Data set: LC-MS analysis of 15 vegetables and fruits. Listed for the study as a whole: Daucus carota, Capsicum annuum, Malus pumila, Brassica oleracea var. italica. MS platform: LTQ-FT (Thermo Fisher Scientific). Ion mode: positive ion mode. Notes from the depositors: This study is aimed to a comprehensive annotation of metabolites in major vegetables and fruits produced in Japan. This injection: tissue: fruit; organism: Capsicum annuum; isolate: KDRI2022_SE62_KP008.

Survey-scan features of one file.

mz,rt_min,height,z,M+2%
215.016,20.49,2.2e4,-,-
1104.895,20.49,2.0e4,-,-
427.016,20.49,1.9e4,-,-
504.266,20.56,5.6e4,-,-
615.038,20.56,3.0e4,-,-
324.128,20.63,8.6e4,-,-
619.044,20.63,4.0e4,-,-
400.122,20.70,2.2e4,-,-
332.133,20.77,2.5e5,-,-
613.855,20.94,2.6e4,-,-
448.180,21.01,2.2e4,-,-
132.102,21.17,2.6e4,-,-
544.185,21.17,2.2e4,-,-
398.201,21.17,2.1e4,-,-
522.377,21.17,1.8e4,-,-
312.164,21.23,4.2e4,-,-
962.236,21.55,2.2e4,-,-
355.073,21.55,2.2e4,-,-
308.080,21.63,1.0e5,2,-
484.115,21.63,4.3e4,-,-
613.835,21.63,2.6e4,-,-
649.942,21.63,2.0e4,-,-
602.167,21.69,5.6e4,2,-
651.116,21.69,2.7e4,-,-
671.962,21.69,2.3e4,-,-
722.270,21.75,4.1e4,-,-
629.129,21.82,2.2e4,-,-
608.202,21.90,2.4e4,-,-
416.104,21.90,2.1e4,-,-
350.144,22.06,6.7e4,-,-
236.076,22.06,1.9e4,-,-
158.117,22.96,2.0e4,-,-
284.133,23.19,2.5e4,-,-
613.158,23.26,1.1e5,1,-
305.063,23.26,3.7e4,-,-
307.584,23.26,3.4e4,-,-
448.180,23.26,2.4e4,-,-
398.201,23.33,2.1e5,1,-
420.149,23.62,2.4e4,-,-
324.128,23.68,2.4e4,-,-
522.378,23.76,3.6e4,1,-
368.154,23.76,2.7e4,-,-
132.102,23.82,1.1e5,-,-
384.222,23.82,4.4e4,-,-
649.925,23.82,3.1e4,-,-
839.165,23.82,2.0e4,-,-
312.164,23.87,8.2e4,-,-
263.196,23.87,3.8e4,-,-
578.297,23.87,3.3e4,-,-
1104.851,23.87,2.0e4,-,-
418.314,23.87,1.9e4,-,-
385.254,23.92,4.0e4,-,-
173.128,23.92,3.1e4,-,-
260.160,24.09,3.3e4,-,-
448.179,24.28,3.9e4,-,-
478.191,24.35,1.2e5,-,-
294.154,24.35,7.9e4,-,-
847.059,24.35,2.0e4,-,-
363.154,24.41,1.2e5,-,-
223.107,24.41,4.6e4,-,-
165.054,24.41,4.5e4,-,-
748.642,24.41,3.2e4,-,-
233.149,24.41,2.5e4,-,-
492.206,24.47,2.7e4,-,-
342.140,24.53,2.6e4,-,-
750.203,24.66,9.0e4,-,-
747.086,24.66,8.3e4,-,-
613.692,24.66,5.2e4,-,-
610.564,24.66,5.0e4,-,-
1127.633,24.66,4.3e4,-,-
308.196,24.66,4.0e4,-,-
670.713,24.66,3.8e4,-,-
846.069,24.66,3.0e4,-,-
677.021,24.70,1.2e5,-,-
673.220,24.70,1.2e5,-,-
614.739,24.70,1.1e5,-,-
398.200,24.70,8.1e4,-,-
674.483,24.70,5.9e4,-,-
522.378,24.70,4.2e4,-,-
615.793,24.70,3.8e4,-,-
839.155,24.70,2.4e4,-,-
560.319,24.70,2.2e4,-,-
132.102,24.74,1.1e5,-,-
671.961,24.74,4.8e4,-,-
967.419,24.74,3.9e4,-,-
418.314,24.74,2.1e4,-,-
818.289,24.79,8.4e4,-,-
312.165,24.79,6.9e4,-,-
612.645,24.79,6.2e4,-,-
173.128,24.79,6.2e4,-,-
959.664,24.79,3.6e4,-,-
670.704,24.79,3.2e4,-,-
370.170,24.90,3.7e4,-,-
538.126,25.24,2.4e5,1,12
447.207,25.39,2.1e4,-,-
284.098,25.48,1.4e5,-,-
595.270,25.61,1.8e4,-,-
286.092,25.78,8.4e4,1,-
445.110,25.83,8.8e4,-,-
851.257,25.83,5.8e4,1,19
835.282,25.83,5.6e4,1,-
692.238,25.83,5.2e4,1,-
227.091,25.83,3.9e4,-,-
429.135,25.83,3.2e4,-,-
538.247,25.83,2.0e4,1,-
389.144,25.83,1.9e4,-,-
424.180,25.91,2.0e5,1,5
452.212,25.91,6.4e4,1,-
308.196,25.91,3.9e4,-,-
830.327,25.91,3.5e4,1,-
667.291,25.98,6.9e4,-,-
261.144,25.98,4.0e4,-,-
495.254,25.98,2.3e4,-,-
302.069,26.05,2.9e4,-,-
708.215,26.05,2.2e4,1,-
446.113,26.05,1.9e4,-,-
609.285,26.15,3.6e4,-,-
203.139,26.20,2.0e4,-,-
342.140,26.31,2.2e5,1,-
595.269,26.31,3.8e4,-,-
189.123,26.31,1.9e4,-,-
750.204,26.44,2.1e4,-,-
310.059,26.51,2.0e4,-,-
873.342,26.51,1.9e4,-,-
271.074,26.85,6.9e4,-,-
302.069,26.85,3.0e4,-,-
563.764,26.93,3.6e4,2,-
692.237,26.98,2.9e4,-,-
443.158,26.98,2.3e4,-,-
445.110,27.02,1.2e5,1,-
452.212,27.02,1.0e5,1,-
830.327,27.02,1.0e5,1,-
851.257,27.02,1.0e5,-,-
835.281,27.02,9.9e4,1,-
227.091,27.02,7.5e4,-,-
429.135,27.02,3.9e4,-,-
389.143,27.02,3.5e4,-,-
587.291,27.02,2.7e4,1,-
495.254,27.02,2.6e4,-,-
572.235,27.02,2.3e4,-,-
747.087,27.07,1.8e4,-,-
298.114,27.41,2.0e4,-,-
286.092,27.55,8.2e4,1,-
271.074,27.55,7.1e4,-,-
587.290,27.55,2.7e4,-,-
298.185,27.71,2.0e4,-,-
443.158,27.79,4.7e4,-,-
251.139,27.79,2.3e4,-,-
604.184,27.79,2.1e4,-,-
407.238,27.94,4.6e4,-,-
320.133,27.94,3.1e4,-,-
340.232,28.01,2.0e4,-,-
267.141,28.01,1.9e4,-,-
308.499,28.08,4.2e4,-,-
874.362,28.53,1.8e5,-,-
874.161,28.53,1.8e5,-,-
874.561,28.53,1.5e5,-,-
728.635,28.53,1.3e5,-,-
728.470,28.53,9.2e4,3,-
874.762,28.53,8.6e4,-,-
616.273,28.74,7.5e4,-,-
365.191,28.74,3.6e4,1,-
399.295,28.74,1.8e4,-,-
328.139,28.93,4.5e4,-,-
358.089,29.02,5.9e4,-,-
746.336,29.02,2.2e4,-,-
454.169,29.14,9.3e4,-,-
289.092,29.14,6.2e4,-,-
494.206,29.19,5.5e4,-,-
472.179,29.19,3.1e4,-,-
848.938,29.25,2.0e5,-,-
849.140,29.25,1.7e5,-,-
614.739,29.25,1.1e5,-,-
674.481,29.25,8.8e4,-,-
748.642,29.25,7.8e4,-,-
403.218,29.25,6.6e4,-,-
556.363,29.25,6.0e4,-,-
615.793,29.25,5.3e4,-,-
670.702,29.25,5.0e4,-,-
848.734,29.25,5.0e4,-,-
847.065,29.25,4.9e4,-,-
839.157,29.25,4.6e4,-,-
846.075,29.25,4.0e4,-,-
513.208,29.25,2.7e4,-,-
677.023,29.32,1.8e5,-,-
673.218,29.32,1.5e5,-,-
675.750,29.32,1.4e5,-,-
331.164,29.32,1.3e5,-,-
612.643,29.32,1.2e5,-,-
685.279,29.32,1.2e5,-,-
843.095,29.32,1.1e5,-,-
714.231,29.32,1.1e5,1,-
747.084,29.32,9.4e4,-,-
649.953,29.32,8.3e4,-,-
964.823,29.32,8.0e4,-,-
613.692,29.32,7.5e4,-,-
610.566,29.32,7.3e4,-,-
512.211,29.32,5.7e4,-,-
751.775,29.32,5.6e4,-,-
409.231,29.32,3.9e4,-,-
